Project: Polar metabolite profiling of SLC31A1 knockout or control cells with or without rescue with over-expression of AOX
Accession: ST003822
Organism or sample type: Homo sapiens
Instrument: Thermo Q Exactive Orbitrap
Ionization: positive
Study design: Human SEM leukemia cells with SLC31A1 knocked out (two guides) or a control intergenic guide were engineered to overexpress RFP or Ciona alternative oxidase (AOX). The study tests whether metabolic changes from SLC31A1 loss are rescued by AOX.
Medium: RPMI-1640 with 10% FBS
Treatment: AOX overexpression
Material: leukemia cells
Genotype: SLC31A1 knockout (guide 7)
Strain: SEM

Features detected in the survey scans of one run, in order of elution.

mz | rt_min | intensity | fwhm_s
209.059 | 5.12 | 6.6e4 | 25
245.095 | 5.12 | 4.1e4 | 68
169.973 | 5.12 | 3.7e4 | 92
127.050 | 5.14 | 5.8e4 | 31
166.050 | 5.14 | 4.6e4 | 55
355.064 | 5.14 | 4.6e4 | 28
286.075 | 5.14 | 3.1e4 | 13
454.054 | 5.17 | 2.1e5 | 19
304.066 | 5.17 | 1.1e5 | 24
140.107 | 5.17 | 6.0e4 | 40
309.126 | 5.17 | 4.8e4 | 16
746.565 | 5.17 | 3.4e4 | 27
257.095 | 5.17 | 2.8e4 | 24
87.055 | 5.17 | 2.6e4 | 16
216.070 | 5.17 | 2.5e4 | 12
275.076 | 5.19 | 2.5e5 | 22
157.061 | 5.19 | 1.7e5 | 74
124.022 | 5.19 | 7.8e4 | 43
144.102 | 5.19 | 7.1e4 | 34
345.086 | 5.19 | 4.8e4 | 15
90.547 | 5.19 | 3.0e4 | 19
229.118 | 5.19 | 2.4e4 | 10
187.071 | 5.22 | 1.8e5 | 41
285.071 | 5.22 | 1.8e5 | 25
242.066 | 5.22 | 1.3e5 | 22
193.090 | 5.22 | 1.3e5 | 37
148.097 | 5.22 | 1.0e5 | 25
329.060 | 5.22 | 7.1e4 | 21
198.087 | 5.22 | 6.7e4 | 22
286.055 | 5.22 | 5.1e4 | 30
367.019 | 5.22 | 4.3e4 | 27
698.017 | 5.22 | 3.8e4 | 19
286.103 | 5.22 | 3.3e4 | 35
193.143 | 5.22 | 3.0e4 | 55
159.113 | 5.24 | 5.0e4 | 68
493.120 | 5.24 | 4.7e4 | 30
317.097 | 5.24 | 4.6e4 | 37
89.071 | 5.24 | 4.2e4 | 41
226.132 | 5.24 | 3.5e4 | 16
368.107 | 5.24 | 3.3e4 | 21
620.059 | 5.24 | 3.0e4 | 12
215.066 | 5.27 | 2.4e5 | 93
271.038 | 5.27 | 9.0e4 | 24
413.081 | 5.27 | 6.7e4 | 28
134.081 | 5.27 | 5.5e4 | 65
216.123 | 5.27 | 3.6e4 | 47
276.079 | 5.27 | 3.2e4 | 24
329.097 | 5.27 | 3.1e4 | 28
197.056 | 5.27 | 3.0e4 | 13
438.059 | 5.29 | 2.7e5 | 24
156.158 | 5.29 | 1.8e5 | 27
697.015 | 5.29 | 1.1e5 | 24
414.028 | 5.29 | 9.4e4 | 9
528.074 | 5.29 | 7.9e4 | 24
114.066 | 5.29 | 7.1e4 | 28
132.096 | 5.29 | 7.0e4 | 10
164.055 | 5.29 | 6.9e4 | 19
940.001 | 5.29 | 5.7e4 | 78
369.091 | 5.29 | 4.6e4 | 34
535.092 | 5.29 | 4.5e4 | 10
142.086 | 5.29 | 4.3e4 | 35
214.032 | 5.29 | 3.6e4 | 19
259.045 | 5.29 | 3.5e4 | 19
871.935 | 5.29 | 3.3e4 | 13
156.029 | 5.29 | 2.8e4 | 16
188.129 | 5.29 | 2.8e4 | 19
200.055 | 5.32 | 7.4e4 | 37
112.039 | 5.32 | 6.7e4 | 75
261.060 | 5.32 | 4.4e4 | 34
112.022 | 5.32 | 4.0e4 | 87
157.043 | 5.32 | 3.9e4 | 12
178.050 | 5.32 | 3.1e4 | 24
172.097 | 5.32 | 3.0e4 | 43
86.060 | 5.34 | 2.7e5 | 43
287.087 | 5.34 | 1.7e5 | 31
323.086 | 5.34 | 7.8e4 | 31
385.087 | 5.34 | 6.4e4 | 30
216.098 | 5.34 | 6.2e4 | 16
182.190 | 5.34 | 5.7e4 | 63
123.080 | 5.34 | 4.6e4 | 28
251.102 | 5.34 | 3.9e4 | 37
136.076 | 5.34 | 3.4e4 | 33
227.139 | 5.34 | 3.3e4 | 13
179.081 | 5.34 | 3.2e4 | 35
108.044 | 5.34 | 3.1e4 | 33
206.102 | 5.37 | 3.5e5 | 27
491.983 | 5.37 | 1.4e5 | 52
209.092 | 5.37 | 1.1e5 | 16
176.092 | 5.37 | 8.8e4 | 80
132.097 | 5.37 | 7.7e4 | 24
403.097 | 5.37 | 6.0e4 | 31
174.057 | 5.37 | 5.8e4 | 30
202.180 | 5.37 | 4.7e4 | 98
160.097 | 5.37 | 3.6e4 | 21
187.079 | 5.37 | 3.5e4 | 27
377.165 | 5.37 | 2.8e4 | 15
327.118 | 5.37 | 2.7e4 | 22
283.038 | 5.39 | 3.3e5 | 78
366.074 | 5.39 | 1.9e5 | 25
163.071 | 5.39 | 1.6e5 | 27
129.066 | 5.39 | 1.3e5 | 21
215.055 | 5.39 | 1.3e5 | 30
127.061 | 5.39 | 1.3e5 | 21
288.107 | 5.39 | 1.1e5 | 50
205.118 | 5.39 | 1.0e5 | 66
459.069 | 5.39 | 8.5e4 | 52
285.108 | 5.39 | 8.0e4 | 58
139.113 | 5.39 | 5.5e4 | 15
386.118 | 5.39 | 5.2e4 | 37
145.061 | 5.39 | 4.4e4 | 27
285.094 | 5.39 | 4.2e4 | 47
328.102 | 5.39 | 4.2e4 | 27
277.091 | 5.39 | 4.1e4 | 27
141.123 | 5.39 | 4.0e4 | 10
211.169 | 5.39 | 3.6e4 | 7
128.143 | 5.39 | 3.3e4 | 18
431.035 | 5.39 | 3.0e4 | 13
629.991 | 5.39 | 2.4e4 | 21
256.093 | 5.42 | 1.5e5 | 35
286.092 | 5.42 | 1.5e5 | 53
175.107 | 5.42 | 1.1e5 | 50
205.090 | 5.42 | 6.7e4 | 74
154.097 | 5.42 | 6.5e4 | 56
217.071 | 5.42 | 6.0e4 | 63
444.378 | 5.42 | 4.0e4 | 19
243.097 | 5.42 | 3.3e4 | 47
140.034 | 5.42 | 3.1e4 | 9
158.045 | 5.44 | 1.4e5 | 28
316.101 | 5.44 | 1.0e5 | 58
274.092 | 5.44 | 5.7e4 | 83
402.095 | 5.46 | 1.1e5 | 68
190.082 | 5.46 | 5.1e4 | 37
170.045 | 5.46 | 4.2e4 | 33
384.085 | 5.46 | 3.4e4 | 33
332.097 | 5.46 | 2.9e4 | 15
316.121 | 5.49 | 6.1e4 | 72
157.050 | 5.49 | 6.0e4 | 58
197.045 | 5.49 | 4.3e4 | 53
679.004 | 5.49 | 3.4e4 | 21
227.055 | 5.49 | 3.0e4 | 15
227.066 | 5.51 | 4.8e4 | 37
112.051 | 5.51 | 4.3e4 | 18
228.098 | 5.51 | 3.4e4 | 10
158.118 | 5.54 | 3.2e5 | 47
361.123 | 5.54 | 2.9e5 | 44
217.118 | 5.54 | 1.5e5 | 35
106.086 | 5.54 | 9.8e4 | 24
139.050 | 5.54 | 4.4e4 | 69
273.108 | 5.54 | 4.4e4 | 30
257.113 | 5.54 | 3.7e4 | 21
203.055 | 5.56 | 1.9e5 | 63
130.086 | 5.56 | 1.0e5 | 25
289.072 | 5.56 | 7.7e4 | 34
375.091 | 5.56 | 4.3e4 | 31
156.085 | 5.56 | 4.0e4 | 61
193.134 | 5.56 | 4.0e4 | 25
255.098 | 5.56 | 3.8e4 | 46
258.073 | 5.56 | 3.4e4 | 12
292.113 | 5.59 | 9.4e4 | 35
663.451 | 5.59 | 5.9e4 | 80
417.019 | 5.59 | 4.4e4 | 10
270.103 | 5.59 | 2.7e4 | 12
198.087 | 5.59 | 2.4e4 | 10
195.088 | 5.61 | 5.3e4 | 98
136.039 | 5.61 | 4.9e4 | 34
94.065 | 5.61 | 3.9e4 | 19
203.062 | 5.61 | 3.6e4 | 13
185.101 | 5.61 | 3.6e4 | 19
294.116 | 5.61 | 2.9e4 | 21
193.143 | 5.61 | 2.9e4 | 22
130.061 | 5.64 | 8.9e4 | 58
300.064 | 5.64 | 6.5e4 | 68
257.071 | 5.64 | 5.8e4 | 15
187.181 | 5.64 | 4.7e4 | 81
265.081 | 5.64 | 3.8e4 | 13
154.044 | 5.64 | 3.6e4 | 22
209.059 | 5.64 | 3.5e4 | 12
232.101 | 5.66 | 2.3e5 | 53
162.076 | 5.66 | 2.1e5 | 35
132.098 | 5.66 | 8.6e4 | 7
392.118 | 5.66 | 8.1e4 | 59
206.066 | 5.66 | 7.6e4 | 62
127.073 | 5.66 | 7.4e4 | 21
91.107 | 5.66 | 6.8e4 | 21
245.113 | 5.66 | 6.2e4 | 55
560.043 | 5.66 | 5.0e4 | 35
139.113 | 5.66 | 5.0e4 | 30
175.090 | 5.66 | 4.5e4 | 183
367.004 | 5.66 | 4.2e4 | 58
141.123 | 5.66 | 4.1e4 | 16
315.118 | 5.69 | 3.9e5 | 63
138.116 | 5.69 | 3.2e5 | 44
289.091 | 5.69 | 1.6e5 | 34
173.128 | 5.69 | 1.2e5 | 49
103.955 | 5.69 | 3.8e4 | 47
178.071 | 5.69 | 3.2e4 | 12
299.123 | 5.69 | 3.0e4 | 21
176.139 | 5.71 | 2.2e5 | 24
306.098 | 5.71 | 2.0e5 | 21
305.102 | 5.71 | 7.0e4 | 18
119.083 | 5.71 | 6.7e4 | 18
393.289 | 5.71 | 4.4e4 | 72
227.212 | 5.71 | 4.0e4 | 55
284.124 | 5.71 | 3.8e4 | 38
298.103 | 5.71 | 3.7e4 | 22
216.087 | 5.74 | 3.0e5 | 29
173.056 | 5.74 | 2.2e5 | 34
362.080 | 5.74 | 1.3e5 | 66
120.060 | 5.74 | 8.0e4 | 41
186.089 | 5.74 | 5.3e4 | 41
288.089 | 5.74 | 4.8e4 | 21
179.064 | 5.74 | 4.2e4 | 134
136.112 | 5.74 | 4.1e4 | 40
197.092 | 5.76 | 1.0e5 | 27
132.107 | 5.76 | 8.4e4 | 43
118.052 | 5.76 | 7.2e4 | 18
263.095 | 5.76 | 6.4e4 | 68
132.106 | 5.76 | 6.2e4 | 25
133.099 | 5.76 | 6.2e4 | 31
118.092 | 5.76 | 4.9e4 | 29
357.092 | 5.76 | 4.5e4 | 47
329.086 | 5.76 | 4.4e4 | 43
188.129 | 5.76 | 3.6e4 | 28
304.150 | 5.76 | 3.3e4 | 35
375.091 | 5.76 | 3.0e4 | 12
207.018 | 5.76 | 3.0e4 | 32
180.146 | 5.78 | 8.7e4 | 46
269.077 | 5.78 | 5.0e4 | 49
132.062 | 5.78 | 4.9e4 | 44
369.091 | 5.78 | 4.6e4 | 19
198.149 | 5.78 | 4.1e4 | 69
227.139 | 5.78 | 3.4e4 | 18
145.986 | 5.78 | 2.9e4 | 13
130.159 | 5.81 | 3.2e5 | 34
131.082 | 5.81 | 2.6e5 | 47
138.122 | 5.81 | 5.1e4 | 18
275.124 | 5.81 | 5.0e4 | 62
310.111 | 5.81 | 4.7e4 | 53
193.134 | 5.81 | 4.5e4 | 49
234.134 | 5.81 | 3.3e4 | 12
221.092 | 5.83 | 5.9e4 | 37
185.083 | 5.83 | 5.6e4 | 29
80.049 | 5.83 | 5.2e4 | 49
284.041 | 5.83 | 5.1e4 | 69
198.076 | 5.83 | 5.1e4 | 81
185.085 | 5.83 | 4.8e4 | 22
319.065 | 5.86 | 1.3e5 | 41
113.071 | 5.86 | 1.0e5 | 44
275.070 | 5.86 | 9.2e4 | 21
352.320 | 5.86 | 4.4e4 | 21
295.210 | 5.86 | 3.7e4 | 74
253.082 | 5.88 | 2.0e5 | 26
134.118 | 5.88 | 1.2e5 | 24
154.074 | 5.88 | 5.3e4 | 28
313.143 | 5.88 | 4.5e4 | 52
120.056 | 5.88 | 4.0e4 | 18
170.045 | 5.88 | 3.9e4 | 12
142.086 | 5.88 | 3.2e4 | 15
225.087 | 5.91 | 2.0e5 | 22
190.071 | 5.91 | 1.9e5 | 38
232.154 | 5.91 | 1.4e5 | 25
233.066 | 5.91 | 4.9e4 | 34
160.097 | 5.91 | 4.3e4 | 12
174.113 | 5.91 | 3.9e4 | 10
557.991 | 5.91 | 3.9e4 | 22
313.175 | 5.91 | 3.7e4 | 19
290.087 | 5.91 | 3.6e4 | 21
380.117 | 5.91 | 3.5e4 | 44
90.055 | 5.93 | 3.8e5 | 38
120.061 | 5.93 | 1.2e5 | 44
113.023 | 5.93 | 9.9e4 | 34
390.119 | 5.93 | 8.3e4 | 46
102.027 | 5.93 | 7.8e4 | 15
120.030 | 5.93 | 7.0e4 | 40
305.134 | 5.93 | 6.0e4 | 102
192.138 | 5.93 | 4.9e4 | 64
493.119 | 5.93 | 4.4e4 | 67
205.082 | 5.93 | 4.1e4 | 52
125.023 | 5.93 | 4.0e4 | 16
294.054 | 5.93 | 3.7e4 | 53
116.071 | 5.93 | 3.6e4 | 15
278.113 | 5.93 | 3.6e4 | 62
209.154 | 5.93 | 3.0e4 | 12
103.052 | 5.96 | 9.0e4 | 31
102.028 | 5.96 | 6.0e4 | 16
203.175 | 5.96 | 4.4e4 | 12
99.055 | 5.96 | 4.0e4 | 46
211.169 | 5.96 | 3.7e4 | 28
102.051 | 5.98 | 1.5e5 | 10
102.060 | 5.98 | 6.9e4 | 25
120.071 | 5.98 | 6.1e4 | 34
227.184 | 5.98 | 5.1e4 | 65
102.049 | 5.98 | 4.4e4 | 15
306.081 | 5.98 | 4.3e4 | 59
161.092 | 6.01 | 1.4e5 | 71
203.093 | 6.01 | 8.5e4 | 31
194.085 | 6.01 | 6.7e4 | 80
187.096 | 6.01 | 4.6e4 | 49
180.032 | 6.01 | 3.8e4 | 31
498.027 | 6.01 | 3.7e4 | 26
311.179 | 6.01 | 3.3e4 | 21
156.085 | 6.01 | 3.3e4 | 13
74.060 | 6.03 | 2.1e5 | 40
160.060 | 6.03 | 2.1e5 | 46
270.120 | 6.03 | 1.2e5 | 18
320.077 | 6.03 | 1.0e5 | 37
134.035 | 6.03 | 8.5e4 | 27
912.005 | 6.03 | 7.8e4 | 31
345.086 | 6.03 | 6.9e4 | 67
336.128 | 6.03 | 5.9e4 | 30
290.269 | 6.03 | 4.6e4 | 66
375.091 | 6.03 | 4.2e4 | 10
103.039 | 6.03 | 4.1e4 | 68
212.165 | 6.03 | 4.0e4 | 35
207.124 | 6.03 | 3.9e4 | 37
152.054 | 6.05 | 1.8e5 | 27
576.002 | 6.05 | 1.4e5 | 41
272.135 | 6.05 | 1.3e5 | 22
218.102 | 6.05 | 8.9e4 | 46
144.081 | 6.05 | 5.7e4 | 18
317.133 | 6.05 | 4.3e4 | 13
151.058 | 6.05 | 3.5e4 | 19
501.002 | 6.05 | 3.3e4 | 18
146.060 | 6.08 | 9.0e4 | 27
318.117 | 6.08 | 7.5e4 | 58
159.092 | 6.08 | 6.8e4 | 19
156.079 | 6.08 | 6.2e4 | 9
338.088 | 6.08 | 4.8e4 | 34
303.118 | 6.08 | 4.3e4 | 62
403.097 | 6.08 | 4.2e4 | 29
681.476 | 6.08 | 3.9e4 | 15
285.094 | 6.08 | 3.7e4 | 6
368.107 | 6.08 | 3.2e4 | 13
155.069 | 6.10 | 3.8e5 | 24
247.109 | 6.10 | 9.5e4 | 22
229.099 | 6.10 | 8.4e4 | 19
142.098 | 6.10 | 6.4e4 | 25
136.022 | 6.10 | 6.3e4 | 84
155.075 | 6.10 | 5.9e4 | 19
276.107 | 6.10 | 4.5e4 | 24
410.939 | 6.10 | 4.2e4 | 13
163.075 | 6.10 | 4.1e4 | 47
237.170 | 6.10 | 4.0e4 | 19
158.068 | 6.13 | 3.9e5 | 22
102.057 | 6.13 | 3.4e5 | 12
239.139 | 6.13 | 3.0e5 | 105
109.063 | 6.13 | 2.7e5 | 22
102.059 | 6.13 | 1.8e5 | 6
185.165 | 6.13 | 1.5e5 | 27
137.045 | 6.13 | 1.3e5 | 24
102.082 | 6.13 | 9.6e4 | 24
147.077 | 6.13 | 7.4e4 | 40
451.936 | 6.13 | 6.8e4 | 16
477.949 | 6.13 | 6.7e4 | 13
204.100 | 6.13 | 6.1e4 | 28
132.081 | 6.13 | 4.9e4 | 18
267.097 | 6.13 | 4.5e4 | 13
235.081 | 6.13 | 4.4e4 | 22
577.005 | 6.13 | 4.3e4 | 22
274.274 | 6.13 | 4.2e4 | 47
438.123 | 6.13 | 4.2e4 | 9
114.055 | 6.13 | 4.1e4 | 77
215.139 | 6.13 | 4.1e4 | 15
234.077 | 6.13 | 3.9e4 | 18
349.140 | 6.13 | 3.5e4 | 7
100.112 | 6.15 | 3.1e5 | 111
250.109 | 6.15 | 1.4e5 | 16
120.069 | 6.15 | 1.3e5 | 38
140.044 | 6.15 | 1.2e5 | 24
121.063 | 6.15 | 8.6e4 | 29
157.072 | 6.15 | 6.7e4 | 22
452.321 | 6.15 | 4.4e4 | 163
846.896 | 6.15 | 3.7e4 | 18
197.045 | 6.18 | 4.9e4 | 28
228.232 | 6.18 | 4.6e4 | 86
332.144 | 6.18 | 4.2e4 | 31
120.085 | 6.18 | 4.0e4 | 18
225.196 | 6.18 | 3.9e4 | 13
142.123 | 6.18 | 3.3e4 | 34
913.006 | 6.18 | 2.9e4 | 13
135.028 | 6.20 | 6.9e4 | 25
448.976 | 6.20 | 5.2e4 | 30
457.303 | 6.20 | 4.4e4 | 53
578.000 | 6.20 | 3.0e4 | 12
836.906 | 6.23 | 1.1e5 | 18
452.928 | 6.23 | 4.5e4 | 18
208.154 | 6.23 | 3.6e4 | 21
450.932 | 6.25 | 3.3e5 | 21
466.906 | 6.25 | 1.2e5 | 19
250.988 | 6.25 | 5.3e4 | 47
139.123 | 6.25 | 5.3e4 | 9
198.043 | 6.25 | 4.6e4 | 52
167.034 | 6.25 | 4.3e4 | 109
236.113 | 6.25 | 3.5e4 | 25
193.159 | 6.28 | 2.7e4 | 12
245.194 | 6.28 | 2.6e4 | 12
182.067 | 6.30 | 1.8e5 | 16
102.060 | 6.30 | 6.8e4 | 25
150.027 | 6.30 | 3.7e4 | 46
200.165 | 6.30 | 3.6e4 | 27
